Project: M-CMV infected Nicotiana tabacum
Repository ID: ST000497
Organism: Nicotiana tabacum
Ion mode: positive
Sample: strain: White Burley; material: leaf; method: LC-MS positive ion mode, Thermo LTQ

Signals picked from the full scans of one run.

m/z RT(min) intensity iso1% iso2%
294.2 2.50 7.5e3 - -
246.1 2.51 1.4e4 - -
346.2 2.51 1.2e4 - -
414.3 2.52 9.9e3 - -
259.2 2.52 9.6e3 - -
540.7 2.52 8.1e3 - -
227.2 2.53 2.7e4 - -
392.0 2.53 2.4e4 30 -
276.1 2.53 8.6e3 - -
370.1 2.53 3.4e4 - -
355.1 2.53 2.9e4 35 -
372.0 2.53 2.3e4 - -
174.1 2.53 2.1e4 - -
377.2 2.53 1.2e4 - -
254.2 2.53 1.2e4 - -
426.2 2.53 1.1e4 - -
113.1 2.53 9.9e3 - -
285.2 2.53 8.0e3 - -
309.3 2.54 1.8e4 - -
314.2 2.54 8.0e3 - -
413.3 2.55 1.2e4 - -
433.3 2.55 8.2e3 - -
354.2 2.56 3.0e4 - -
385.3 2.56 1.5e4 - -
464.2 2.56 9.3e3 - -
403.1 2.56 9.0e3 - -
637.8 2.57 1.1e4 - -
405.4 2.57 7.8e3 - -
232.1 2.57 2.7e4 - -
94.1 2.57 1.5e4 - -
189.1 2.57 1.2e4 - -
286.3 2.57 9.9e3 - -
126.1 2.57 8.9e3 - -
312.2 2.57 7.5e3 - -
290.7 2.58 1.9e4 - -
725.4 2.58 1.7e4 - -
107.0 2.58 9.9e3 - -
270.4 2.58 9.2e3 - -
183.1 2.60 1.7e4 - -
536.2 2.60 8.5e3 - -
421.5 2.60 8.1e3 - -
219.2 2.61 3.3e4 - -
370.1 2.61 2.6e4 - -
355.0 2.61 2.5e4 - -
252.1 2.61 1.6e4 - -
251.1 2.61 1.6e4 - -
257.3 2.61 1.1e4 - -
179.1 2.62 3.3e4 - -
221.2 2.62 2.3e4 - -
143.1 2.62 1.8e4 - -
214.1 2.62 1.8e4 - -
220.2 2.62 1.4e4 - -
87.0 2.62 1.3e4 - -
250.3 2.62 1.2e4 - -
455.3 2.63 3.6e4 - -
409.3 2.63 2.5e4 27 18
461.3 2.63 1.7e4 45 -
311.4 2.63 1.1e4 - -
140.1 2.63 7.9e3 - -
408.5 2.63 7.4e3 - -
291.1 2.63 4.2e4 - -
284.1 2.63 1.6e4 - -
289.3 2.63 1.1e4 - -
243.1 2.63 8.2e3 - -
300.1 2.64 2.9e4 - -
427.2 2.64 1.2e4 - -
469.0 2.64 1.1e4 - -
440.0 2.64 1.0e4 - -
401.1 2.64 7.7e3 - -
329.2 2.65 3.6e4 - -
324.2 2.65 3.0e4 - -
254.1 2.65 2.7e4 - -
363.3 2.65 2.0e4 - -
439.2 2.65 2.0e4 - -
436.2 2.65 1.9e4 - -
574.4 2.65 1.5e4 - -
357.3 2.65 1.5e4 - -
286.2 2.65 1.4e4 - -
426.1 2.65 1.4e4 - -
573.8 2.65 1.3e4 - -
364.1 2.65 1.3e4 - -
437.0 2.65 1.3e4 - -
440.1 2.65 1.1e4 - -
259.2 2.65 1.1e4 - -
407.2 2.65 1.1e4 - -
366.2 2.65 1.0e4 - -
576.3 2.65 1.0e4 - -
406.1 2.65 9.9e3 - -
387.5 2.65 9.6e3 - -
577.3 2.65 9.3e3 - -
428.2 2.65 9.3e3 - -
282.1 2.65 8.5e3 - -
429.2 2.65 8.3e3 - -
535.6 2.65 7.7e3 - -
365.2 2.65 7.6e3 - -
558.9 2.65 7.5e3 - -
353.0 2.65 4.5e4 38 -
590.2 2.65 2.6e4 - -
376.1 2.65 2.4e4 - -
352.0 2.65 1.9e4 - -
374.2 2.65 1.7e4 - -
381.3 2.65 1.2e4 - -
440.9 2.65 1.2e4 - -
485.0 2.65 1.1e4 - -
373.4 2.65 1.0e4 - -
613.2 2.65 8.3e3 - -
442.0 2.65 8.2e3 - -
597.0 2.66 2.9e4 - -
480.2 2.66 1.9e4 - -
229.2 2.66 1.9e4 - -
257.2 2.66 1.6e4 - -
433.2 2.66 1.4e4 - -
238.5 2.66 1.3e4 - -
459.7 2.66 1.1e4 - -
457.5 2.66 1.0e4 - -
339.3 2.66 7.5e3 - -
609.1 2.67 3.9e4 49 -
110.1 2.67 3.2e4 - -
453.1 2.67 3.2e4 26 -
608.2 2.67 3.1e4 - -
413.3 2.67 2.9e4 41 -
605.3 2.67 2.9e4 - -
596.5 2.67 2.8e4 - -
628.2 2.67 2.8e4 50 -
834.2 2.67 2.7e4 - -
622.0 2.67 2.6e4 - -
216.1 2.67 2.4e4 - -
245.0 2.67 2.0e4 - -
422.3 2.67 1.9e4 - -
611.2 2.67 1.8e4 43 -
333.7 2.67 1.5e4 - -
285.2 2.67 1.4e4 - -
676.6 2.67 1.2e4 27 -
448.1 2.67 1.1e4 47 -
614.0 2.67 1.1e4 - -
681.0 2.67 8.9e3 - -
438.2 2.67 8.8e3 - -
517.2 2.67 8.8e3 - -
642.0 2.67 8.2e3 - -
598.3 2.67 7.7e3 - -
688.0 2.67 7.4e3 - -
453.5 2.67 2.6e4 - -
498.9 2.67 2.1e4 29 -
423.3 2.67 1.9e4 - -
574.8 2.67 1.7e4 - -
386.3 2.67 1.6e4 - -
385.4 2.67 1.6e4 - -
594.1 2.67 9.2e3 - -
333.1 2.68 3.4e4 - -
499.6 2.68 1.7e4 - -
316.0 2.68 1.7e4 - -
458.1 2.68 1.4e4 - -
389.3 2.68 1.4e4 - -
456.8 2.68 1.4e4 - -
451.9 2.68 7.9e3 - -
435.3 2.68 7.7e3 - -
152.1 2.69 3.4e4 - -
302.1 2.69 3.3e4 - -
281.1 2.69 1.6e4 - -
80.2 2.69 8.0e3 - -
227.2 2.69 2.1e4 - -
713.6 2.69 1.8e4 58 17
536.2 2.69 1.7e4 - -
290.2 2.69 1.5e4 - -
346.3 2.69 9.0e3 - -
296.4 2.69 7.6e3 - -
174.1 2.70 2.4e4 - -
702.2 2.70 1.7e4 55 -
363.4 2.70 1.7e4 15 -
191.1 2.70 1.3e4 - -
156.1 2.71 2.8e4 - -
158.1 2.71 2.0e4 - -
92.1 2.71 1.3e4 - -
128.1 2.71 9.4e3 - -
107.0 2.71 9.1e3 - -
295.3 2.72 2.0e4 - -
85.0 2.72 1.9e4 - -
210.1 2.72 2.5e4 - -
86.2 2.72 1.1e4 - -
195.2 2.73 3.4e4 - -
414.3 2.73 1.7e4 - -
419.4 2.73 1.2e4 - -
640.5 2.73 1.0e4 - -
465.3 2.73 7.8e3 - -
321.0 2.74 3.1e4 - -
377.4 2.74 3.0e4 41 17
578.5 2.74 8.0e3 - -
457.4 2.75 1.3e4 - -
641.4 2.75 1.3e4 - -
357.2 2.75 1.1e4 - -
436.3 2.75 1.1e4 - -
309.3 2.75 3.1e4 - -
441.3 2.75 3.0e4 36 -
445.4 2.75 2.6e4 - -
427.5 2.75 2.1e4 - -
484.0 2.75 2.0e4 - -
640.8 2.75 1.6e4 - -
434.2 2.75 1.4e4 - -
490.2 2.75 1.3e4 - -
468.4 2.75 9.4e3 - -
494.3 2.75 9.0e3 - -
333.9 2.75 8.8e3 - -
284.2 2.76 2.9e4 - -
486.1 2.76 2.2e4 - -
655.1 2.76 1.6e4 - -
500.1 2.76 1.5e4 - -
388.1 2.76 1.3e4 - -
386.1 2.76 1.2e4 - -
675.4 2.76 9.8e3 - -
487.9 2.76 9.5e3 - -
417.9 2.76 8.5e3 - -
593.4 2.76 7.9e3 - -
656.0 2.77 3.7e4 20 27
508.1 2.77 3.7e4 - -
275.0 2.77 3.7e4 24 -
477.3 2.77 3.4e4 - -
230.7 2.77 3.1e4 - -
274.2 2.77 3.1e4 - -
82.7 2.77 3.0e4 - -
503.1 2.77 2.2e4 - -
154.2 2.77 2.0e4 - -
126.2 2.77 1.5e4 - -
421.1 2.77 1.5e4 32 -
306.2 2.77 1.4e4 - -
241.2 2.77 1.4e4 - -
314.1 2.77 1.3e4 - -
385.1 2.77 1.3e4 - -
446.6 2.77 1.3e4 - -
381.5 2.77 1.3e4 - -
327.4 2.77 1.3e4 - -
638.1 2.77 1.3e4 - -
591.2 2.77 1.1e4 - -
653.6 2.77 1.0e4 - -
311.3 2.77 9.8e3 - -
467.6 2.77 9.5e3 - -
423.2 2.77 9.4e3 - -
747.0 2.77 9.3e3 - -
260.0 2.77 9.2e3 - -
387.0 2.77 9.1e3 - -
636.5 2.77 9.0e3 - -
596.1 2.77 8.8e3 - -
585.0 2.77 8.7e3 - -
493.5 2.77 8.7e3 - -
602.4 2.77 8.6e3 - -
617.5 2.77 8.1e3 - -
425.3 2.77 2.9e4 26 -
852.9 2.77 2.7e4 - -
339.2 2.77 2.6e4 - -
389.2 2.77 1.9e4 - -
653.1 2.77 1.8e4 - -
350.9 2.77 1.6e4 - -
498.0 2.77 1.6e4 - -
590.1 2.77 1.6e4 - -
652.1 2.77 1.5e4 - -
384.0 2.77 1.2e4 - -
340.3 2.77 1.2e4 - -
312.6 2.77 1.1e4 - -
395.6 2.77 8.9e3 - -
589.1 2.77 8.7e3 - -
390.6 2.77 8.4e3 - -
475.6 2.77 7.7e3 - -
272.3 2.78 2.7e4 - -
651.0 2.78 1.8e4 - -
283.1 2.78 1.4e4 - -
481.1 2.78 1.3e4 - -
618.7 2.78 1.2e4 - -
487.1 2.78 1.1e4 - -
464.2 2.78 8.1e3 - -
362.2 2.79 1.8e4 - -
364.2 2.79 1.1e4 - -
502.2 2.79 8.9e3 - -
352.8 2.79 7.8e3 - -
329.3 2.79 7.6e3 - -
326.2 2.79 7.5e3 - -
132.1 2.79 1.5e4 - -
194.1 2.80 3.1e4 - -
287.1 2.80 3.0e4 - -
282.2 2.80 1.6e4 - -
236.2 2.81 4.5e4 - -
237.2 2.81 1.6e4 - -
374.2 2.81 1.5e4 - -
281.2 2.81 1.4e4 - -
193.2 2.81 1.2e4 - -
254.2 2.81 1.1e4 - -
379.1 2.81 1.1e4 - -
429.4 2.81 1.0e4 - -
496.5 2.81 1.0e4 - -
423.5 2.81 8.4e3 - -
243.2 2.81 8.1e3 - -
358.3 2.81 1.3e4 - -
235.1 2.81 1.2e4 - -
347.9 2.81 1.0e4 - -
424.2 2.81 7.9e3 - -
353.2 2.81 7.5e3 - -
411.4 2.82 2.4e4 22 -
175.2 2.82 1.3e4 - -
328.3 2.82 8.3e3 - -
406.2 2.83 2.2e4 30 -
578.7 2.83 1.3e4 - -
340.3 2.84 4.4e4 - -
339.3 2.84 2.7e4 - -
174.1 2.84 2.5e4 - -
317.3 2.84 1.9e4 - -
341.3 2.84 1.7e4 - -
307.2 2.84 1.5e4 - -
375.3 2.84 1.3e4 - -
302.2 2.84 2.6e4 - -
332.2 2.84 1.5e4 - -
398.3 2.84 9.4e3 - -
372.1 2.84 9.1e3 - -
392.1 2.85 1.9e4 - -
251.3 2.85 1.0e4 - -
334.2 2.85 8.0e3 - -
105.2 2.86 3.2e4 - -
456.1 2.86 1.5e4 - -
620.8 2.86 1.0e4 - -
827.2 2.86 1.0e4 - -
337.2 2.86 8.3e3 - -
298.1 2.86 7.8e3 - -
188.1 2.87 2.2e4 - -
416.4 2.87 1.1e4 - -
241.2 2.87 1.4e4 - -
488.2 2.87 1.1e4 - -
536.2 2.87 1.0e4 - -
562.5 2.87 8.7e3 - -
339.2 2.88 2.2e4 - -
355.4 2.88 1.6e4 - -
356.2 2.88 1.5e4 - -
361.3 2.88 1.5e4 - -
522.0 2.88 1.4e4 - -
563.9 2.88 1.0e4 - -
395.3 2.89 2.2e4 - -
178.1 2.89 1.6e4 - -
373.2 2.89 1.0e4 - -
705.5 2.90 4.3e4 40 14
222.1 2.90 3.8e4 - -
326.2 2.90 9.3e3 - -
166.1 2.91 3.6e4 - -
317.3 2.91 2.2e4 - -
313.6 2.91 2.0e4 - -
446.2 2.91 1.7e4 44 -
270.3 2.91 1.6e4 - -
311.5 2.91 1.2e4 - -
451.4 2.91 1.2e4 45 -
320.7 2.91 1.0e4 - -
331.1 2.91 9.2e3 - -
116.0 2.92 3.4e4 - -
239.2 2.92 1.9e4 - -
248.2 2.92 1.1e4 - -
226.1 2.92 1.1e4 - -
578.4 2.92 9.0e3 - -
506.3 2.92 8.3e3 - -
505.3 2.92 8.3e3 - -
314.1 2.92 8.1e3 - -
440.3 2.92 1.1e4 - -
338.2 2.92 8.8e3 - -
462.2 2.93 1.3e4 - -
423.3 2.94 3.1e4 27 -
445.4 2.94 2.9e4 - -
430.1 2.94 9.3e3 - -
346.3 2.94 8.6e3 - -
758.4 2.95 1.6e4 41 -
80.2 2.95 8.4e3 - -
365.3 2.96 3.3e4 33 -
213.2 2.96 1.9e4 - -
212.1 2.96 1.7e4 - -
251.2 2.96 1.3e4 - -
404.2 2.96 1.2e4 - -
360.3 2.96 9.4e3 - -
89.1 2.96 8.9e3 - -
214.2 2.96 3.6e4 - -
399.3 2.97 3.1e4 34 -
265.3 2.97 1.3e4 - -
327.4 2.97 1.3e4 - -
379.9 2.97 1.2e4 - -
359.3 2.97 1.2e4 - -
530.1 2.97 1.0e4 - -
511.6 2.97 8.5e3 - -
431.3 2.98 3.3e4 - -
316.9 2.98 3.3e4 27 -
82.8 2.98 3.1e4 - -
318.8 2.98 2.8e4 - -
611.9 2.98 2.6e4 - -
374.9 2.98 2.3e4 - -
274.3 2.98 2.3e4 - -
275.3 2.98 2.0e4 - -
276.0 2.98 1.7e4 - -
532.0 2.98 1.5e4 - -
524.9 2.98 1.5e4 - -
787.1 2.98 1.4e4 - -
283.2 2.98 1.4e4 - -
413.4 2.98 1.3e4 - -
328.1 2.98 1.2e4 - -
510.6 2.98 1.0e4 - -
329.3 2.98 9.7e3 - -
590.9 2.98 9.5e3 - -
396.3 2.98 9.2e3 - -
361.2 2.98 9.2e3 - -
351.6 2.98 8.8e3 - -
597.7 2.98 7.6e3 - -
